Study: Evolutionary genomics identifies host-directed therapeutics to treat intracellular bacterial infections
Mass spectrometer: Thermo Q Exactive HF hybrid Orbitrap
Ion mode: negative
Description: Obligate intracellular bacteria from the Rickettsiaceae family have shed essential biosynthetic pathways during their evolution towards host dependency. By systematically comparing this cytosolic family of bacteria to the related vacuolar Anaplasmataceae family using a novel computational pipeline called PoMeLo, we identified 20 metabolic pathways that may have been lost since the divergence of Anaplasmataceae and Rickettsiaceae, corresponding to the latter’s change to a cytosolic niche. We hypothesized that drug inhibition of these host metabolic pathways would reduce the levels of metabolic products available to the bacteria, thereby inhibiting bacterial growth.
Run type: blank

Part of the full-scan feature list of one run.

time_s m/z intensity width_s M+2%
61 104.928 7.0e4 1 -
61 190.979 5.1e5 1 -
61 353.849 4.6e5 1 -
61 130.087 3.3e5 1 -
61 480.794 3.2e5 1 -
61 203.937 2.5e5 1 -
61 148.943 2.2e5 1 -
61 159.869 2.2e5 1 -
61 116.072 1.9e5 1 -
61 172.958 1.8e5 1 -
61 178.978 1.7e5 1 -
61 91.059 1.4e5 1 -
61 88.040 1.2e5 1 -
61 210.059 1.1e5 1 -
61 102.934 1.1e5 2 -
61 226.054 9.1e4 1 -
61 145.931 9.1e4 1 -
61 328.827 5.4e5 1 -
61 170.871 4.6e5 1 -
61 307.856 3.7e5 1 -
61 180.973 3.1e5 1 -
61 224.909 2.0e5 1 -
61 126.881 2.0e5 1 -
61 381.247 8.1e4 1 -
62 310.878 1.6e5 1 -
62 312.876 1.4e5 1 -
62 125.926 5.7e4 1 -
63 187.942 3.4e5 3 -
63 299.259 2.8e5 4 -
63 152.035 2.8e5 1 -
63 232.931 2.7e5 3 -
63 161.885 2.7e5 3 -
63 168.030 2.4e5 1 -
63 321.211 2.2e5 1 -
63 163.908 1.8e5 1 -
63 287.150 1.7e5 2 -
63 307.195 1.4e5 2 -
63 327.145 1.1e5 1 -
63 129.947 1.1e5 1 -
63 227.165 1.1e5 1 -
